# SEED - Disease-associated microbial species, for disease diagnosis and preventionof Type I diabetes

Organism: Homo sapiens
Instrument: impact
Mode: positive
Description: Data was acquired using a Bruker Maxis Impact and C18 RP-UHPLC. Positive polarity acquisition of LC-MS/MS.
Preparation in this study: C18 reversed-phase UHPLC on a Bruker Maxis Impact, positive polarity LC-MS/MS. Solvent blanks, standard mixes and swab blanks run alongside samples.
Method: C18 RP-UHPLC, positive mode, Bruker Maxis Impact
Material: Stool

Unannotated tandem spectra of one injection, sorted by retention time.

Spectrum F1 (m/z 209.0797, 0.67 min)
174.986 100
162.056 82
144.046 50
146.062 37
184.971 31
138.965 25
156.976 24
148.040 21
84.961 20
163.061 17
158.991 13
162.092 13
128.051 12
176.983 12
189.045 11
207.151 11
164.108 10
147.059 10
105.037 10
166.957 8
122.098 8
142.994 8
121.079 8
134.061 8
145.050 8
187.032 7
201.046 7
115.009 7

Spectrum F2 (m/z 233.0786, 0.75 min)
207.058 100
189.046 92
216.944 68
171.034 59
86.097 57
84.962 36
145.018 31
215.025 29
203.059 28
153.022 26
137.026 26
177.045 25
169.015 24
110.976 23
116.994 23
215.089 22
179.007 20
170.968 19
159.035 18
198.925 18
231.052 18
87.100 17

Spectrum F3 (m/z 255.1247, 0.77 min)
234.953 100
252.962 33
189.043 22
174.986 20
216.944 18
235.954 16
198.930 16
207.057 14
236.953 12
205.039 11
171.033 9
187.029 9
219.112 9
169.019 9
255.128 9
231.056 8
133.076 8
177.104 8
159.032 7
219.152 7
158.927 7
237.122 7
84.959 6
233.071 6
98.978 6
253.152 5
203.057 5
156.975 5

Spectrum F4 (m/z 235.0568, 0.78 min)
216.941 100
207.056 98
198.934 77
189.042 76
174.985 55
171.036 52
84.959 46
146.097 39
205.001 35
187.027 33
148.075 33
205.037 27
158.991 26
179.002 26
230.932 26
151.029 25
203.064 25
168.975 25
153.024 24
197.012 23
151.122 22

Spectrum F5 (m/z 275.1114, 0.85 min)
234.953 100
252.964 34
207.055 18
189.046 17
216.942 15
275.114 14
205.040 10
259.118 9
198.932 9
235.953 7
231.059 6
187.028 6
258.962 6
233.966 5
171.032 5
158.929 5
191.027 5
253.967 5
176.939 4
159.031 4
250.940 3
141.018 3
203.028 3
107.086 3
165.056 3
244.937 3
84.958 3
195.034 3

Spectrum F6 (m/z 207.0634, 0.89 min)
118.066 100
146.061 65
143.075 51
174.987 48
84.960 45
132.081 40
144.083 40
156.974 30
130.065 27
98.986 26
142.067 21
116.998 20
184.971 18
117.058 15
159.092 15
170.061 14
115.054 13
135.008 12
163.004 12
102.971 12
105.072 11
138.970 11
145.082 10
153.020 9
148.951 9
149.110 8
119.068 8
145.020 7

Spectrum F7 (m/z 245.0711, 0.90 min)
217.076 100
199.066 53
173.050 43
191.061 31
155.039 21
145.019 21
159.033 19
127.007 18
181.056 17
235.087 17
147.033 17
177.044 15
141.022 14
84.961 13
129.022 12
183.100 11
163.029 10
218.080 8
115.007 7
215.066 7
133.018 6
171.088 5
169.054 5
165.042 5
108.998 5
234.954 5
118.048 4
111.012 4

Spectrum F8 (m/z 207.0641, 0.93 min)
146.061 100
118.067 87
174.986 62
84.960 56
143.074 49
144.081 48
132.082 36
156.976 27
115.056 23
170.061 22
184.970 20
117.061 18
98.986 18
142.067 17
130.066 15
144.993 14
159.093 14
116.998 12
188.070 11
138.965 10
155.062 10
145.084 9
147.066 9
135.006 9
105.046 9
102.971 8
120.956 7
133.023 7

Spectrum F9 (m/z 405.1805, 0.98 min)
217.076 100
245.071 80
199.066 43
235.086 31
263.081 29
246.076 9
227.062 8
218.080 8
181.054 8
200.069 6
341.167 5
236.092 3
264.080 2
143.109 2

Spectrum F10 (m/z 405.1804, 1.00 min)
217.076 100
245.071 81
199.066 44
263.081 39
235.087 35
227.059 9
218.081 9
341.164 8
181.056 7
246.073 6
264.084 6
236.090 5
143.107 4
200.070 3
215.061 3
105.032 3
233.069 3
247.062 3
342.169 3
261.062 2
177.045 2
323.152 2
232.935 2

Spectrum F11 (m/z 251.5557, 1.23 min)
234.952 100
216.943 21
139.041 19
198.932 12
185.051 8
174.986 8
245.034 7
197.012 7
235.950 7
132.083 7
203.060 7
229.041 7
200.949 6
123.048 5
163.009 5
147.023 5
177.045 5
227.023 4
236.955 4
95.049 4
178.087 4
183.035 4
221.070 4
165.025 4
170.966 4
193.134 3
165.994 3
141.026 3

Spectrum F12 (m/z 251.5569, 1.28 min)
234.953 100
216.941 12
139.039 11
198.932 9
203.062 8
235.952 8
185.049 8
110.975 6
227.024 5
229.039 5
174.987 4
221.074 4
123.047 4
145.067 4
245.033 3
202.016 3
200.949 3
247.050 3
209.014 3
181.020 3
128.987 3
213.043 3
152.967 3
211.030 3
248.942 2
183.034 2
191.000 2
93.060 2

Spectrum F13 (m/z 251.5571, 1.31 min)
234.953 100
139.040 20
203.059 14
216.942 14
227.025 11
235.954 10
198.930 10
110.975 10
245.034 7
209.015 7
182.998 7
185.053 7
123.043 6
221.070 5
184.004 5
137.025 5
167.038 5
229.041 5
199.033 4
200.947 4
98.985 4
132.080 4
191.944 4
146.998 4
181.017 4
161.035 4
202.015 4
204.072 4

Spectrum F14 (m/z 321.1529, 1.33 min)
303.143 100
321.151 41
139.039 18
248.940 15
266.952 13
304.145 10
272.913 8
212.920 7
116.998 7
230.931 7
319.138 7
227.033 6
234.974 5

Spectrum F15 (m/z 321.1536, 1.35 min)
303.143 100
321.152 22
139.041 18
248.941 15
319.135 13
304.148 10
98.974 8
230.929 6
194.905 5
212.923 5
135.001 5
213.046 5
233.073 5
252.968 5
245.036 4
266.952 4
261.067 4
191.064 4
215.060 4
116.986 4
147.043 4
144.082 4
189.016 4

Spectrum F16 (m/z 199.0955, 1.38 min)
174.985 100
176.982 59
156.976 33
158.970 23
138.965 17
194.992 17
125.005 13
106.993 12
140.961 9
175.978 9
197.013 7
192.990 7
116.977 6
105.033 6
170.964 6
98.984 6
107.049 5
150.956 4
153.025 4
95.050 4
135.001 4
78.996 4

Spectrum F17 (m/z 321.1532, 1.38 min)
303.142 100
321.156 44
139.039 20
304.148 14
248.942 12
98.976 11
233.072 11
319.142 11
245.035 9
266.950 8
230.933 8
272.951 7
116.987 6
134.999 6
303.083 6
240.020 5
285.031 5
227.023 5
314.926 5

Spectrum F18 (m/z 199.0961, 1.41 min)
174.984 100
176.981 88
156.974 41
194.993 28
158.971 20
138.963 15
106.993 13
174.002 10
192.983 9
170.964 8
175.987 8
140.962 7
140.985 7
125.006 6
107.048 6
173.016 6
91.054 6
155.989 6
86.095 6
189.045 5
122.949 5
132.971 5
183.029 5
159.034 5
84.960 5
120.957 5
157.971 5

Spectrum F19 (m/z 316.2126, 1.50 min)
149.062 100
105.035 46
216.124 44
159.066 20
176.092 15
150.063 11
250.944 7
99.046 6
316.215 6
257.072 6
187.030 5
123.117 5
139.040 5
152.971 5
217.126 4
170.991 4
245.070 4
176.940 4
189.044 4

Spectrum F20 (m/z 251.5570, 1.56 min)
234.953 100
139.039 30
227.026 14
216.941 11
245.036 9
184.006 8
235.954 8
209.013 8
198.932 8
123.045 6
191.002 6
128.987 6
146.998 6
147.046 5
202.017 4
174.025 4
189.052 4
215.060 4
98.978 4
165.027 4
200.947 4
197.013 4
203.022 3
147.983 3
183.029 3
163.009 3
116.988 3
197.052 3

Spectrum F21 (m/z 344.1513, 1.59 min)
211.077 100
257.072 49
328.007 20
105.035 19
212.082 17
225.092 16
215.059 15
300.012 15
239.062 15
285.112 13
344.147 12
163.077 11
183.084 11
245.096 10
258.075 10
275.083 9
197.048 8
282.005 8
139.039 8
273.097 7
303.074 6
264.028 6
203.062 6
106.038 5
285.067 5
123.049 5
204.935 5
227.026 5

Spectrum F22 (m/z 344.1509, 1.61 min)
211.077 100
257.072 44
328.008 29
105.034 26
212.079 25
239.061 22
275.078 20
163.078 18
344.149 18
263.107 14
285.115 14
300.010 13
221.051 12
162.056 12
291.101 11
215.061 11
241.083 11
139.039 10
273.089 9
225.094 9
281.121 9
249.093 9
282.026 8
301.013 8
203.057 7
183.082 7
282.004 7
147.047 6

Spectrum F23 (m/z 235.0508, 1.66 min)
216.943 100
198.930 76
168.976 30
105.042 23
228.056 23
174.986 23
208.032 21
215.023 21
84.960 20
158.931 20
160.991 19
197.010 18

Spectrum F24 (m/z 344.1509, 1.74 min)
211.077 100
344.152 15
285.112 14
212.080 11
263.109 11
257.070 10
225.092 10
273.094 10
245.097 8
291.101 6
105.034 6
328.010 5
241.087 5
300.010 5
163.077 4
239.058 3
281.117 3
239.105 3
249.093 3
223.077 3
215.061 3
255.083 3
270.113 3
248.087 3
183.079 3
286.117 3
162.054 3
309.120 3

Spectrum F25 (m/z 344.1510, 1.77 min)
211.077 100
344.152 17
285.113 14
225.090 12
212.082 10
257.070 9
105.034 8
263.109 8
245.101 7
291.103 6
183.083 6
273.091 5
163.073 5
239.062 5
241.083 5
155.086 4
231.082 4
255.078 3
270.109 3
235.080 3
249.088 3
282.027 3
259.086 3
235.111 3
280.135 3
221.095 2
237.090 2
217.043 2

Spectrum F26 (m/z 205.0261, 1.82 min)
84.960 100
174.986 68
98.987 45
116.998 32
163.005 24
144.993 23
102.970 20
184.969 19
135.010 15
138.966 11
181.013 11
162.055 11
156.977 10
158.992 9
120.983 7
197.012 7
105.035 6
134.058 5
193.016 5

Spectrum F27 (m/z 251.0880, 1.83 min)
234.953 100
216.942 21
198.932 9
163.030 7
201.013 6
84.960 5
174.985 4
197.013 4
235.951 4
201.044 4
95.049 3
200.949 3
230.930 3
147.079 3
217.039 3

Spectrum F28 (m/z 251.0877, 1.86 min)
234.953 100
216.941 16
198.931 11
174.987 8
235.952 5
84.962 4
156.975 4
200.949 4
201.044 3
138.965 3
182.999 3
147.024 3
234.912 3

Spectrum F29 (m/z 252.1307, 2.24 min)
234.953 100
216.942 16
235.953 11
198.929 8
98.985 8
145.020 7
252.131 6
154.064 6
219.022 6
125.058 6
174.988 5
168.042 5
128.985 4
164.987 4
110.975 4
139.038 4
247.013 4
153.057 4
149.022 4
248.941 4
151.041 3
116.998 3
166.020 3
121.065 3
183.068 3
209.064 3
194.952 3
236.956 3

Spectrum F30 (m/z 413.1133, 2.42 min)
237.029 100
219.019 58
367.108 52
201.009 34
241.076 17
239.061 16
365.094 14
368.110 13
223.066 12
177.006 11
221.050 11
128.987 11
170.998 11
116.985 10
146.998 10
98.977 9
370.878 9
255.042 9
195.020 8
158.998 7
265.076 7
368.879 7
110.975 7
291.041 7
385.120 7
161.015 7
185.084 7
189.011 7

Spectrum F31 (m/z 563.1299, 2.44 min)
517.124 100
251.126 63
403.092 54
219.019 45
237.029 36
535.133 33
313.059 22
351.142 22
367.109 21
158.998 19
177.010 19
445.101 19
518.127 19
351.062 17
301.060 17
427.092 17
201.009 15
203.024 15
385.084 15
563.136 13
333.050 13
189.008 11
404.095 11
323.148 10
327.077 10
536.135 9
337.058 9
337.104 8

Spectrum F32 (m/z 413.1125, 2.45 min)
237.030 100
367.108 63
219.019 59
201.009 29
241.074 21
255.039 19
239.060 17
223.064 12
98.977 11
221.050 10
158.997 9
368.112 9
185.080 8
140.986 8
116.986 7
128.989 7
189.007 7
370.888 7
238.030 7
146.998 7
385.120 7
279.097 6
368.879 6
365.087 6
143.004 5
170.996 5
205.053 5
307.086 5

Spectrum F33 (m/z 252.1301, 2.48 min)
219.150 100
237.161 56
191.156 49
234.952 45
108.069 30
252.131 14
107.060 10
121.075 10
235.952 5
236.954 5
209.170 5
198.930 5
216.944 4
109.071 4
148.103 4
122.084 4
220.152 4
149.110 3
204.040 3
116.106 3
191.097 2
135.092 2
163.033 2
139.085 2

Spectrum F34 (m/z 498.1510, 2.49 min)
185.082 100
153.056 18
251.127 14
186.086 12
317.086 10
197.081 8
259.067 7
154.064 7
227.092 6
209.082 6
283.156 6
403.091 6
237.031 5
170.058 5
194.060 5
268.072 5
133.051 5
471.113 5
351.105 5
281.137 4
167.070 4
369.119 4
281.104 4
301.062 4
223.057 3
115.039 3
251.094 3
97.029 3

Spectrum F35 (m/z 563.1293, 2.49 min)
517.122 100
251.127 62
403.092 51
283.154 35
313.062 28
535.132 27
219.019 27
518.129 27
237.030 25
351.061 20
427.095 19
445.103 19
177.009 16
301.063 14
201.008 14
337.107 13
189.010 12
283.121 11
333.049 11
158.997 10
323.147 10
287.047 9
203.024 9
252.132 9
563.127 9
385.082 8
185.013 8
182.998 8

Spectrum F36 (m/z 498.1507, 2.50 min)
185.082 100
153.056 17
186.086 12
251.128 11
317.085 9
227.092 9
209.083 8
170.058 7
403.087 7
154.063 7
259.068 6
283.153 6
197.082 6
471.111 5
301.069 5
194.059 5
133.050 5
167.072 5
268.072 4
281.137 4
281.101 4
97.030 4
115.040 3
275.077 3
219.019 3
313.058 3
241.141 3
195.067 3

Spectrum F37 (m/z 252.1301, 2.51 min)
219.150 100
237.162 99
234.954 89
191.155 62
252.130 55
146.060 29
208.055 22
108.069 19
216.942 17
210.053 15
235.951 15
238.043 13
107.061 13
121.076 13
220.034 10
240.053 9
180.060 8
102.092 8
163.034 7
209.171 6
128.049 6
147.059 6
130.066 6
230.932 6
248.031 6

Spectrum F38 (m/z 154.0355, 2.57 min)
129.058 100
128.051 88
146.061 47
132.045 42
130.066 41
102.046 14
144.045 13
112.028 9
105.049 7
145.053 7
133.056 6
142.986 6
126.029 5
56.964 5
104.051 5

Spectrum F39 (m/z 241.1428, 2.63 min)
241.142 100
126.056 64
146.061 33
217.078 27
110.976 26
147.001 23
128.986 18
238.039 16
199.066 11
125.073 11
220.029 11
127.060 10
98.973 9
123.080 9
97.030 9
202.019 9
91.054 8
215.059 8
128.051 7
165.008 7
74.931 6
239.130 6
235.085 6
204.038 6
189.044 6
116.986 6
225.049 5
179.075 5

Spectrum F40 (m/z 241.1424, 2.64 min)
126.056 100
241.143 74
217.077 24
128.987 22
146.061 22
238.040 18
110.977 18
98.977 15
127.060 14
146.998 12
111.032 11
202.020 11
220.028 10
171.033 10
119.088 8
199.067 8
225.046 7
181.055 6
197.050 6
204.035 6
207.032 6
105.070 6
215.072 6
124.086 5
123.080 5
95.053 5
201.008 5
97.066 5

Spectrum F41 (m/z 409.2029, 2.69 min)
391.195 100
409.203 97
407.190 33
392.197 21
268.080 4
347.164 3
345.189 2
124.041 2
393.202 2
261.063 2
109.029 2

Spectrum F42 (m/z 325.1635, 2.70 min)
325.164 100
323.147 50
307.151 25
289.192 16
279.051 12
161.109 12
307.200 10
265.105 9
98.979 8
224.142 8
308.158 8
307.049 8
192.104 7
267.121 7
205.135 7
171.038 7
305.186 7
148.111 6
167.068 6
306.137 6
265.141 6
107.047 6
223.152 6
135.096 6
309.181 5
133.101 5
105.036 5
227.083 5

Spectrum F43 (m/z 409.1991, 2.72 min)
391.195 100
409.202 87
407.191 44
392.200 14
124.040 12
109.029 9
106.029 7
268.081 7
141.056 6
347.166 5
391.128 3
393.208 2
164.104 2
345.189 2
269.084 2

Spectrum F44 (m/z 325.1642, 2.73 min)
325.163 100
323.148 59
307.153 39
305.138 11
163.089 10
309.181 9
179.114 9
267.118 9
307.205 9
306.154 8
323.099 8
308.161 8
215.022 7
289.190 7
323.201 7
151.041 7
166.084 7
193.096 6
194.120 6
285.099 6
239.062 6
243.051 5
291.169 5
98.979 5
211.147 5
265.098 5
146.998 5
263.177 5

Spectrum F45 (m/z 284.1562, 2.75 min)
265.143 100
284.157 44
172.062 42
177.140 35
266.148 23
247.147 23
144.067 21
219.152 14
126.056 14
223.145 11
191.155 9
234.952 9
240.158 8
282.142 8
178.142 8
244.937 7
233.074 7
248.152 7
189.046 6
153.025 6
177.101 5
128.073 5
155.073 5
265.190 5
134.098 4
187.029 4
227.058 4
191.115 4

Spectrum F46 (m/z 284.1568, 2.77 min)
265.143 100
284.157 36
172.062 25
144.067 16
266.145 13
282.144 8
247.136 7
233.072 7
215.063 6
234.952 5
126.055 5
154.051 4
244.936 4
105.073 4
136.078 4
203.061 4
123.082 3
217.078 3
84.961 3
267.152 3
135.083 3
240.163 3
249.163 3
137.063 3
197.050 3
248.137 3
142.088 3
131.086 3

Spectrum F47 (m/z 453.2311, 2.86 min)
453.232 100
435.221 64
451.216 30
436.224 14
437.220 2
283.154 2
391.196 2
281.141 2
149.060 2
267.156 1
244.083 1

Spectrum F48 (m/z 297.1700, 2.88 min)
297.170 100
279.169 27
258.963 21
233.970 13
179.120 12
181.052 7
151.124 6
122.096 6
261.160 6
295.151 6
154.052 5
295.117 5
149.099 5
193.131 5
107.049 4
279.128 4
237.111 4
233.167 4
281.189 4
109.064 4
123.118 4
135.045 4
245.069 4
231.056 4
197.126 4
280.176 3
215.025 3
237.027 3

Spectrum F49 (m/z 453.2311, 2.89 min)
453.231 100
451.216 78
435.221 71
436.226 18
283.154 7
391.196 4
389.211 4
450.254 4
239.126 3
435.145 3
181.049 3
267.162 2
270.129 2
292.127 2
120.081 2
225.109 2
437.228 2
265.152 2
293.115 2
450.215 2
281.147 2
194.086 2
263.074 2
151.038 2
392.188 2

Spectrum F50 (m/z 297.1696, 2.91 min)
297.169 100
279.167 17
261.162 16
233.166 9
258.965 9
233.969 6
295.152 6
202.108 5
179.117 5
262.163 4
181.052 3
81.071 3
276.978 3
219.152 3
295.116 3
107.050 3
123.118 3
231.054 3
215.021 3
122.087 2
205.171 2
102.091 2
213.047 2
235.092 2
135.044 2
225.095 2
151.123 2
251.180 2

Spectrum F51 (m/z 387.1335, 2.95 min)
231.056 100
249.066 82
213.045 38
195.034 9
232.059 8
250.070 6
387.136 4
193.039 3
385.222 3
214.049 2
267.076 2
